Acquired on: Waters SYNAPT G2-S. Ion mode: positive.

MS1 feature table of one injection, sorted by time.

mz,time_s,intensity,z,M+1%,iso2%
357.842,18,4.2e2,-,-,-
166.959,22,5.4e2,-,-,-
213.921,26,5.0e2,-,-,-
125.072,42,1.9e3,-,-,-
332.094,46,2.2e3,-,-,-
114.055,46,2.0e3,-,-,-
123.056,46,2.0e3,-,-,-
128.071,46,1.9e3,-,-,-
274.091,46,1.4e3,-,-,-
159.077,46,9.7e2,-,-,-
241.031,46,8.2e2,-,-,-
183.077,46,7.8e2,-,-,-
165.066,51,2.1e3,-,-,-
226.070,51,2.1e3,-,-,-
189.124,51,1.9e3,-,-,-
262.888,51,1.9e3,-,-,-
146.118,51,1.2e3,-,-,-
308.085,51,1.1e3,-,-,-
152.070,51,9.3e2,-,-,-
374.104,51,6.7e2,-,-,-
186.076,51,6.0e2,-,-,-
114.092,51,4.8e2,-,-,-
150.019,54,1.5e3,-,-,-
350.932,54,1.5e3,-,-,-
190.119,54,1.4e3,-,-,-
253.079,54,1.1e3,-,-,-
155.045,54,1.0e3,-,-,-
261.988,54,8.6e2,-,-,-
169.060,54,5.7e2,-,-,-
256.119,54,5.2e2,-,-,-
186.113,54,5.2e2,-,-,-
404.998,59,2.3e3,-,-,-
121.040,59,1.9e3,-,-,-
542.958,59,1.9e3,-,-,-
212.007,59,1.6e3,-,-,-
469.104,59,1.5e3,-,-,-
350.123,59,1.4e3,-,-,-
250.037,59,1.2e3,-,-,-
299.933,59,1.1e3,-,-,-
331.129,59,1.0e3,-,-,-
173.962,59,1.0e3,-,-,-
111.008,59,9.2e2,-,-,-
145.967,59,8.6e2,-,-,-
354.129,59,7.8e2,-,-,-
271.109,59,7.1e2,-,-,-
275.072,59,6.7e2,-,-,-
228.086,59,6.6e2,-,-,-
223.938,59,6.5e2,-,-,-
101.977,59,6.5e2,-,-,-
140.987,59,6.0e2,-,-,-
202.119,63,2.0e3,-,-,-
180.052,63,1.9e3,-,-,-
230.981,63,1.8e3,-,-,-
349.139,63,1.6e3,-,-,-
197.006,63,1.6e3,-,-,-
245.096,63,1.6e3,-,-,-
181.097,63,1.5e3,-,-,-
196.082,63,1.4e3,-,-,-
230.081,63,1.3e3,-,-,-
199.108,63,1.2e3,-,-,-
172.097,63,1.2e3,-,-,-
261.093,63,1.2e3,-,-,-
168.029,63,1.0e3,-,-,-
240.084,63,9.7e2,-,-,-
158.093,63,8.2e2,-,-,-
227.103,63,7.6e2,-,-,-
124.991,63,6.9e2,-,-,-
170.061,63,6.6e2,-,-,-
131.951,63,6.3e2,-,-,-
172.041,63,4.7e2,-,-,-
230.103,66,2.2e3,-,-,-
127.039,66,1.7e3,-,-,-
137.060,66,1.7e3,-,-,-
360.030,66,1.5e3,-,-,-
230.138,66,1.3e3,-,-,-
211.108,66,1.3e3,-,-,-
184.097,66,1.2e3,-,-,-
194.961,66,7.6e2,-,-,-
313.082,66,5.3e2,-,-,-
177.957,66,5.0e2,-,-,-
213.124,71,1.9e3,-,-,-
122.027,71,1.7e3,-,-,-
268.971,71,1.3e3,-,-,-
220.118,71,1.2e3,-,-,-
267.077,71,1.0e3,-,-,-
171.150,71,6.7e2,-,-,-
169.049,71,3.5e2,-,-,-
118.922,71,3.2e2,-,-,-
171.088,74,2.1e3,-,-,-
442.106,74,2.0e3,-,-,-
253.116,74,1.7e3,-,-,-
198.075,74,1.6e3,-,-,-
157.073,74,1.2e3,-,-,-
182.046,74,9.0e2,-,-,-
274.164,74,6.0e2,-,-,-
130.967,74,5.4e2,-,-,-
406.097,74,4.4e2,-,-,-
229.032,79,2.1e3,-,-,-
366.176,79,8.3e2,-,-,-
269.161,79,6.9e2,-,-,-
